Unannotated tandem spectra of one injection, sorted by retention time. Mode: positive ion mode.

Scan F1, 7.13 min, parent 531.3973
tall, above 33% of base peak: 104.999 143.015 | medium, 8-33%: 89.005 106.000 115.021 126.949 144.014 161.018 195.032 385.171

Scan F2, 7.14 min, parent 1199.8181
tall, above 33% of base peak: 537.393 538.397 | medium, 8-33%: 539.393 685.431 686.433 | short, below 8%: 259.165 536.928 537.549 540.386 689.262

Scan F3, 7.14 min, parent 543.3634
tall, above 33% of base peak: 131.089 154.970 162.934 163.946 172.967 183.941 191.184 261.259 499.699 540.394

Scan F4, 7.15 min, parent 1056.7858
tall, above 33% of base peak: 537.393 538.397 539.394 | medium, 8-33%: 540.395 | short, below 8%: 371.201 538.262 541.397 543.374 543.870 544.366

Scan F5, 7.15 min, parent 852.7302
tall, above 33% of base peak: 143.015 537.391 538.394 | medium, 8-33%: 144.014 161.046 329.222 336.041 337.103 396.324 539.380

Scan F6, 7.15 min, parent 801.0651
tall, above 33% of base peak: 180.950 233.004 375.171 537.393 543.368 543.867 544.366 578.322 679.348 749.356

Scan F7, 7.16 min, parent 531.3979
tall, above 33% of base peak: 104.999 143.016 | medium, 8-33%: 115.023 121.096 161.026 162.977 216.980 234.998 385.169 529.372

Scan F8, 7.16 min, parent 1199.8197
tall, above 33% of base peak: 537.391 538.395 | medium, 8-33%: 539.399 685.430 | short, below 8%: 329.105 352.891 540.396 686.439 687.436 689.277

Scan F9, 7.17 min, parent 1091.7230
tall, above 33% of base peak: 409.145 577.333 578.334 579.335 | medium, 8-33%: 240.960 242.954 411.144 537.396 580.332 581.341

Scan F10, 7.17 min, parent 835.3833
tall, above 33% of base peak: 139.036 318.989 380.001 407.997 408.994 537.398 579.188 666.189 667.209 669.212

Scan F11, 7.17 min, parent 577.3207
tall, above 33% of base peak: 117.091 170.935 175.149 240.957 242.961 577.326 | medium, 8-33%: 143.024 168.944 409.135 575.336

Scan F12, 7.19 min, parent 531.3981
tall, above 33% of base peak: 104.999 143.016 | medium, 8-33%: 113.134 130.934 163.074 163.145 233.156 299.225 385.174 493.356

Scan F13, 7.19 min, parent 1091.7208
tall, above 33% of base peak: 240.961 577.333 578.338 579.332 | medium, 8-33%: 242.955 409.145 410.148 411.143 580.337 | short, below 8%: 412.146

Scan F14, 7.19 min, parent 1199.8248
tall, above 33% of base peak: 537.394 538.397 | medium, 8-33%: 539.396 685.431 | short, below 8%: 498.290 525.743 537.528 686.431 687.443 689.272

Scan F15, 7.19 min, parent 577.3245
tall, above 33% of base peak: 143.023 170.934 177.162 215.184 240.958 242.953 272.154 291.158 407.413 409.148

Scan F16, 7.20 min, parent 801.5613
tall, above 33% of base peak: 162.939 219.004 537.388 538.382 543.370 543.877 544.368 677.340 749.356 750.371

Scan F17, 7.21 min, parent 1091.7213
tall, above 33% of base peak: 577.332 578.335 579.331 | medium, 8-33%: 240.961 242.957 243.963 409.142 410.150 411.145 580.328

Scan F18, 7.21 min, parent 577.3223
tall, above 33% of base peak: 142.855 227.958 240.959 242.957 309.115 409.151 410.139 410.169 445.275 575.359

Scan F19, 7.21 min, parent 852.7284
tall, above 33% of base peak: 143.017 537.385 | medium, 8-33%: 137.123 144.019 161.025 259.169 334.282 335.203 337.163 338.332

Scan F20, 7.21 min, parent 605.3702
tall, above 33% of base peak: 112.967 149.134 223.144 256.153 389.174 537.393 538.394 539.402 543.386 603.440

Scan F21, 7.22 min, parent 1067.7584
tall, above 33% of base peak: 143.010 537.395 538.391 551.416 553.363 554.365 555.256 | medium, 8-33%: 163.147 376.679 539.387

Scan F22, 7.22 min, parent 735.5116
tall, above 33% of base peak: 219.176 735.521 | medium, 8-33%: 139.156 164.111 220.191 552.294 616.756 649.466 697.591 707.445

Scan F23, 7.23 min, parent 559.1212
tall, above 33% of base peak: 137.130 144.810 161.132 163.153 175.162 199.158 225.067 395.173 402.199 557.329

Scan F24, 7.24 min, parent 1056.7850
tall, above 33% of base peak: 537.394 538.397 539.395 | medium, 8-33%: 540.396 | short, below 8%: 371.201 541.396 543.375 544.365

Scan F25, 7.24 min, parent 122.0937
tall, above 33% of base peak: 106.064 107.073 122.097

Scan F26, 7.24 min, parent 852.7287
tall, above 33% of base peak: 143.017 161.023 321.314 329.212 504.504 537.387 538.399 | medium, 8-33%: 330.209 339.220 682.487

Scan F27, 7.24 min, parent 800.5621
tall, above 33% of base peak: 182.941 218.994 543.370 543.877 544.366 544.865 677.339 749.310 749.363 750.371

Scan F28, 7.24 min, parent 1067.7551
tall, above 33% of base peak: 143.016 537.398 538.398 539.398 551.324 551.417 553.264 553.368 554.369 555.363

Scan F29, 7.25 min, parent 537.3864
tall, above 33% of base peak: 537.394 | short, below 8%: 90.999 129.988 162.982 216.982 235.001 265.014 369.211 513.110 535.388

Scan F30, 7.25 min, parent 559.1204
tall, above 33% of base peak: 125.102 136.120 147.092 159.090 166.177 180.115 227.066 319.201 556.455 557.454

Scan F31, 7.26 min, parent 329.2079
tall, above 33% of base peak: 116.927 118.927 136.937 146.941 162.935 164.932 180.943 190.951 219.769 220.973

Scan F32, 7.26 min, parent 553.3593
tall, above 33% of base peak: 115.965 225.045 266.992 267.015 281.045 285.013 355.071 550.618 551.341 551.634

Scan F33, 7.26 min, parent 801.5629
tall, above 33% of base peak: 164.932 168.038 329.105 459.278 537.396 543.371 544.359 544.870 750.363 751.358

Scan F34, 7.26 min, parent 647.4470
tall, above 33% of base peak: 109.876 132.990 147.111 148.122 159.093 167.102 235.048 292.120 537.406 562.392

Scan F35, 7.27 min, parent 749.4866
tall, above 33% of base peak: 192.946 695.320 709.381 710.389 711.372 712.373 749.491 | medium, 8-33%: 73.046 243.958 360.150

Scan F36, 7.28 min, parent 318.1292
tall, above 33% of base peak: 114.010 141.021 143.020 161.094 | medium, 8-33%: 115.011 116.008 126.954 193.024 226.125 234.993

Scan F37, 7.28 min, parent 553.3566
tall, above 33% of base peak: 135.080 225.052 239.185 281.055 298.357 330.117 357.077 550.617 551.404 551.630

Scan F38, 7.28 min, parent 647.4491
tall, above 33% of base peak: 647.452 | medium, 8-33%: 136.058 189.161 217.039 236.067 347.174 348.184 537.396 591.407 627.194

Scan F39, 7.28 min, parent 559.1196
tall, above 33% of base peak: 111.075 122.103 133.033 163.114 163.150 183.181 229.957 283.349 291.213 446.893

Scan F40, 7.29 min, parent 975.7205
tall, above 33% of base peak: 143.016 537.400 957.736 958.750 975.729 | medium, 8-33%: 301.243 329.203 463.279 463.415 538.406

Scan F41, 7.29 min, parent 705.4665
tall, above 33% of base peak: 705.470 | medium, 8-33%: 213.087 217.001 233.192 257.132 335.141 369.122 439.214 493.472 551.320

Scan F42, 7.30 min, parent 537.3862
tall, above 33% of base peak: 537.392 | short, below 8%: 103.008 216.990 258.103 363.754 369.203 370.206 381.045 385.176 433.857

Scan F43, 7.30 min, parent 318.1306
tall, above 33% of base peak: 114.012 133.100 141.022 144.964 161.087 | medium, 8-33%: 108.972 161.112 162.089 178.121 180.101

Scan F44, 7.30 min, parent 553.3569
tall, above 33% of base peak: 105.067 112.124 164.152 177.082 184.122 298.342 299.349 550.627 551.620 | medium, 8-33%: 314.312

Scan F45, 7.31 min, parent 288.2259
tall, above 33% of base peak: 258.183 272.198 273.207 | medium, 8-33%: 145.080 171.097 185.118 216.143 232.167 258.017 273.275

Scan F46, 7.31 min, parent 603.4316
tall, above 33% of base peak: 537.388 603.439 | medium, 8-33%: 95.084 109.070 165.049 219.161 229.146 424.247 517.369 601.530

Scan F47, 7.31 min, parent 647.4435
tall, above 33% of base peak: 144.035 147.116 161.125 231.172 291.114 347.184 384.413 537.388 627.334 645.561

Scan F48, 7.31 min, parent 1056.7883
tall, above 33% of base peak: 537.393 538.397 539.394 | medium, 8-33%: 540.394 | short, below 8%: 369.206 541.397 543.378 543.872 544.354

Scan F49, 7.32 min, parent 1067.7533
tall, above 33% of base peak: 537.389 551.417 552.413 553.236 553.367 554.374 | medium, 8-33%: 538.391 555.359 555.366 556.379

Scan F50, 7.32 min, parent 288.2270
tall, above 33% of base peak: 272.200 273.206 288.230 | medium, 8-33%: 230.154 232.170 258.185 274.210 | short, below 8%: 174.093 245.177 263.153

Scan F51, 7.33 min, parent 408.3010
tall, above 33% of base peak: 121.097 123.075 150.080 152.065 163.114 164.097 192.151 250.169 285.185 288.049

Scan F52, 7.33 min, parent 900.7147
tall, above 33% of base peak: 107.085 114.093 124.115 131.083 143.013 173.132 198.181 228.193 229.197 537.389

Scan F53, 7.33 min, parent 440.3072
tall, above 33% of base peak: 230.154 233.154 244.163 245.176 246.172 246.181 440.313 | medium, 8-33%: 147.121 177.088 394.311

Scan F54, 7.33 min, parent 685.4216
tall, above 33% of base peak: 151.077 250.162 360.014 361.242 462.301 514.319 517.244 640.927 662.527 683.438

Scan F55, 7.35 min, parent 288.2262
tall, above 33% of base peak: 272.199 273.202 | medium, 8-33%: 159.849 202.127 213.139 230.153 245.175 257.184 258.188 274.211

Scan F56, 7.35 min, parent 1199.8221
tall, above 33% of base peak: 537.394 | medium, 8-33%: 538.395 539.393 685.434 | short, below 8%: 193.201 473.080 537.058 540.400 686.428 687.442

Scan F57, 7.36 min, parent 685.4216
tall, above 33% of base peak: 685.432 | medium, 8-33%: 106.050 173.077 200.109 212.074 217.224 255.113 614.396 630.394 683.395

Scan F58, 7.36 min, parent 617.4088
tall, above 33% of base peak: 240.959 242.958 409.147 577.332 578.332 579.336 617.414 | medium, 8-33%: 168.935 237.023 241.960

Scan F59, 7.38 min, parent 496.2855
tall, above 33% of base peak: 135.117 147.115 161.133 172.096 184.074 192.013 243.222 425.290 485.161 493.593

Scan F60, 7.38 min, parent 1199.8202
tall, above 33% of base peak: 537.393 | medium, 8-33%: 538.396 539.403 685.439 | short, below 8%: 334.882 535.397 540.387 681.416 686.436 687.444

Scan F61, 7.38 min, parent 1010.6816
tall, above 33% of base peak: 496.293 537.394 538.397 | medium, 8-33%: 497.296 539.394 | short, below 8%: 143.014 329.216 362.177 498.301 540.405

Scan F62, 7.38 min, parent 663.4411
tall, above 33% of base peak: 495.259 551.324 552.325 607.396 | medium, 8-33%: 345.163 383.146 401.228 439.205 496.270 661.451

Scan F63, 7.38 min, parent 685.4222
tall, above 33% of base peak: 685.430 | medium, 8-33%: 136.044 173.074 213.144 215.123 227.207 315.701 333.936 630.385 683.436

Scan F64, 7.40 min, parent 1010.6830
tall, above 33% of base peak: 496.291 537.392 538.396 | medium, 8-33%: 497.295 539.391 | short, below 8%: 275.322 498.303 523.846 540.392 541.399

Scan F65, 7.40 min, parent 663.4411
tall, above 33% of base peak: 345.160 495.261 496.271 551.327 607.392 608.389 | medium, 8-33%: 150.132 439.203 552.328 663.451

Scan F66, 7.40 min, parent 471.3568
tall, above 33% of base peak: 147.116 250.063 306.127 | medium, 8-33%: 95.082 97.104 109.108 138.146 149.139 362.192 369.237

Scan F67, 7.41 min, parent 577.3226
tall, above 33% of base peak: 240.960 409.143 574.386 574.417 | medium, 8-33%: 168.935 196.945 222.951 295.241 450.379 536.343

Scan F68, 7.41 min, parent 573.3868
tall, above 33% of base peak: 240.959 573.394 | medium, 8-33%: 136.111 168.936 170.947 173.142 184.896 186.946 285.248 379.167

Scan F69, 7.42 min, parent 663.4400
tall, above 33% of base peak: 495.264 551.324 552.326 607.387 | medium, 8-33%: 345.161 383.140 439.201 496.259 497.257 608.387

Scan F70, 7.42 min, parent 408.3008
tall, above 33% of base peak: 94.923 123.113 145.069 150.093 178.120 233.174 250.175 268.927 297.778 308.178

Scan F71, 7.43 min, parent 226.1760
tall, above 33% of base peak: 81.065 109.908 124.075 159.103 170.090 171.100 183.088 192.924 193.074 223.110

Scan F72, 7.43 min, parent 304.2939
tall, above 33% of base peak: 91.054 118.881 162.935 184.079 187.143 193.115 212.236 213.236 246.176 288.135

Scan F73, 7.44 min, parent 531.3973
tall, above 33% of base peak: 105.001 115.021 143.016 529.369 | medium, 8-33%: 89.006 109.102 133.040 185.139 385.170 529.449

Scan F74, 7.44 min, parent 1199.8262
tall, above 33% of base peak: 537.393 538.394 | medium, 8-33%: 539.399 685.431 686.444 | short, below 8%: 540.395 551.313 607.396 664.450 690.253

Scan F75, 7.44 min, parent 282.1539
tall, above 33% of base peak: 105.071 120.057 163.114 183.067 226.096 282.157 | medium, 8-33%: 120.075 123.082 159.118 197.082

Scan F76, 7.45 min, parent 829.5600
tall, above 33% of base peak: 204.876 480.324 537.395 539.385 611.676 716.429 754.467 755.502 756.501 774.597

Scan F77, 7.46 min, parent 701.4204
tall, above 33% of base peak: 139.048 645.363 699.475 | medium, 8-33%: 186.007 317.191 332.113 598.340 604.329 646.372 698.485

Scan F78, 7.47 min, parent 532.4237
tall, above 33% of base peak: 105.002 109.100 143.015 161.030 345.214 | medium, 8-33%: 84.918 171.074 375.245 529.424 530.371

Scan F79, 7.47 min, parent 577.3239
tall, above 33% of base peak: 168.938 240.957 242.959 409.149 | medium, 8-33%: 222.954 233.190 372.969 411.138 574.431 575.421

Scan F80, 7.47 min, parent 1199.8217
tall, above 33% of base peak: 537.393 | medium, 8-33%: 538.399 539.398 685.436 | short, below 8%: 187.081 540.399 541.134 686.438 687.439 691.266

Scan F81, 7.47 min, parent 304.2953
tall, above 33% of base peak: 120.078 212.235 213.241 230.151 231.137 231.160 235.127 246.187 247.192 302.247

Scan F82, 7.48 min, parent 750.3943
tall, above 33% of base peak: 709.378 710.387 711.377 | medium, 8-33%: 119.081 655.305 693.345 695.338 712.391 713.356 713.400

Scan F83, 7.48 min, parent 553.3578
tall, above 33% of base peak: 298.349 511.396 550.626 551.632 | medium, 8-33%: 105.071 117.958 121.044 161.135 174.131 551.498

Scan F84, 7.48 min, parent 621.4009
tall, above 33% of base peak: 240.959 241.966 242.956 411.144 577.335 579.329 | medium, 8-33%: 362.080 410.155 578.342 580.331

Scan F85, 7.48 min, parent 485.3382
tall, above 33% of base peak: 485.343 | medium, 8-33%: 99.911 108.096 133.100 163.150 173.127 185.945 288.289 437.406 483.231

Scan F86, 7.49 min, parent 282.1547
tall, above 33% of base peak: 105.069 107.049 170.092 193.077 196.106 226.096 237.142 266.128 | medium, 8-33%: 135.075 163.112

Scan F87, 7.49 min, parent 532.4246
tall, above 33% of base peak: 105.000 115.021 143.017 | medium, 8-33%: 97.102 133.033 193.146 202.892 243.219 285.263 530.354

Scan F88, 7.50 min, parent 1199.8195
tall, above 33% of base peak: 537.393 538.395 | medium, 8-33%: 539.395 685.437 | short, below 8%: 368.107 456.135 537.544 540.386 686.437 687.465

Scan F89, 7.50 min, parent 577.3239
tall, above 33% of base peak: 168.940 222.951 240.959 242.957 409.146 | medium, 8-33%: 158.095 411.150 427.287 504.142 558.519

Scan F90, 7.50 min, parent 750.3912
tall, above 33% of base peak: 709.375 710.381 711.379 | medium, 8-33%: 253.149 438.260 508.845 653.335 693.338 694.360 712.381

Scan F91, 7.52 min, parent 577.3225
tall, above 33% of base peak: 240.957 242.956 409.148 577.329 | medium, 8-33%: 168.937 186.947 222.944 243.967 315.312 411.146

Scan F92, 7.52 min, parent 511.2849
tall, above 33% of base peak: 89.007 115.022 143.016 | medium, 8-33%: 133.031 143.050 195.109 229.150 275.116 481.294 508.374

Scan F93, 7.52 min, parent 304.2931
tall, above 33% of base peak: 230.155 286.216 302.245 | medium, 8-33%: 91.056 134.064 142.047 178.934 212.232 273.204 287.232

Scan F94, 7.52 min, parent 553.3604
tall, above 33% of base peak: 511.290 512.293 550.628 551.363 551.628 | medium, 8-33%: 225.226 275.161 303.794 511.383 551.700

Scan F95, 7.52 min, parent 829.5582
tall, above 33% of base peak: 716.436 754.482 755.502 756.485 | medium, 8-33%: 161.107 339.286 537.395 554.340 569.328 717.460

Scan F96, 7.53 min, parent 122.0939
tall, above 33% of base peak: 74.043 106.066 107.073 120.084 | medium, 8-33%: 50.029 95.061

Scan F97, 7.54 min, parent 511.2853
tall, above 33% of base peak: 115.019 135.891 139.062 143.017 173.130 198.978 225.130 370.359 462.276 508.348

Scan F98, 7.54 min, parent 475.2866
tall, above 33% of base peak: 251.046 307.109 | medium, 8-33%: 252.049 269.053 308.110 363.173 364.174 473.388 | short, below 8%: 233.033 473.334

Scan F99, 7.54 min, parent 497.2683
tall, above 33% of base peak: 385.148 441.213 497.274 | medium, 8-33%: 109.095 177.157 257.145 311.777 336.885 442.220 455.293

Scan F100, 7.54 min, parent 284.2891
tall, above 33% of base peak: 284.290 | medium, 8-33%: 85.098 101.989 116.109 134.966 203.099 210.125 212.109 212.147 228.234

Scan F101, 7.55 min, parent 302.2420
tall, above 33% of base peak: 286.215 | medium, 8-33%: 125.835 147.135 168.083 212.237 230.155 245.171 250.190 272.199 287.222

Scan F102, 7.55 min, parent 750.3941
tall, above 33% of base peak: 709.373 710.390 711.381 | medium, 8-33%: 537.413 655.311 693.349 694.354 695.354 696.356 712.372

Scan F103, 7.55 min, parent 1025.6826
tall, above 33% of base peak: 537.397 538.390 | medium, 8-33%: 203.031 273.187 318.138 326.255 511.295 519.264 537.233 539.401

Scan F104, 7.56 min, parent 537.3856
tall, above 33% of base peak: 537.393 | short, below 8%: 145.028 251.047 357.300 363.165 369.208 441.215 495.271 497.277 498.281

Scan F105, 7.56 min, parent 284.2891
tall, above 33% of base peak: 102.107 144.133 165.157 169.091 183.095 186.189 186.230 211.130 243.254 265.228

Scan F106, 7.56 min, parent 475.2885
tall, above 33% of base peak: 251.045 307.109 | medium, 8-33%: 252.048 308.112 363.172 | short, below 8%: 153.067 233.037 253.057 364.180 365.176

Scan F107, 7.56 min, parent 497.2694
tall, above 33% of base peak: 441.215 442.217 495.260 | medium, 8-33%: 133.100 190.859 309.122 331.098 350.280 436.307 482.381

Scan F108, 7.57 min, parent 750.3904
tall, above 33% of base peak: 709.381 711.382 712.382 | medium, 8-33%: 291.084 301.810 519.262 693.355 695.347 710.375 713.388

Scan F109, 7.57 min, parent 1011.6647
tall, above 33% of base peak: 537.392 538.400 | medium, 8-33%: 495.269 496.253 497.279 498.275 539.394 | short, below 8%: 261.903 441.214 519.253

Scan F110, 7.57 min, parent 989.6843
tall, above 33% of base peak: 363.170 479.269 537.395 | medium, 8-33%: 143.018 307.107 419.235 475.296 480.274 519.263 538.393

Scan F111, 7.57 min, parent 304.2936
tall, above 33% of base peak: 286.216 302.248 | medium, 8-33%: 75.924 144.939 174.118 212.228 252.975 272.196 277.149 287.222

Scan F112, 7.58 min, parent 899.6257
tall, above 33% of base peak: 537.395 538.398 | medium, 8-33%: 375.232 387.315 476.189 479.231 539.398 540.388 635.412 897.625

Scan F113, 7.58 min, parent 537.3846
tall, above 33% of base peak: 441.217 497.274 | medium, 8-33%: 251.046 307.106 363.177 368.405 415.825 495.257 498.287 535.474

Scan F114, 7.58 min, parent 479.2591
tall, above 33% of base peak: 479.266 | medium, 8-33%: 251.048 252.051 | short, below 8%: 81.926 107.088 253.051 254.081 307.108 308.113 364.174

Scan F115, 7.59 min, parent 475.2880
tall, above 33% of base peak: 251.046 307.109 | medium, 8-33%: 252.051 289.101 308.112 309.116 363.170 364.173 401.222 | short, below 8%: 345.166

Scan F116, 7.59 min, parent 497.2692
tall, above 33% of base peak: 441.214 | medium, 8-33%: 96.088 109.100 162.130 163.112 339.407 385.246 442.220 459.226 495.365

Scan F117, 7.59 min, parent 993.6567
tall, above 33% of base peak: 479.269 537.393 538.396 | medium, 8-33%: 363.170 480.274 519.264 | short, below 8%: 143.016 307.107 520.258 539.394

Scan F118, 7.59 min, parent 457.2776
tall, above 33% of base peak: 289.096 345.159 401.219 | medium, 8-33%: 135.036 186.882 288.144 290.103 346.166 402.220 455.335

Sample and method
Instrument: maXis
Preparation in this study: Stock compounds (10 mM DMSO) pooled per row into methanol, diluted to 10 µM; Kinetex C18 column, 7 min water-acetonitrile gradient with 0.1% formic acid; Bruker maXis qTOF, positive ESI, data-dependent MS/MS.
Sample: extract: methanol; dose: 10 µM; run type: standard
Dataset: NIH Pharmacologically Active Library
Accession: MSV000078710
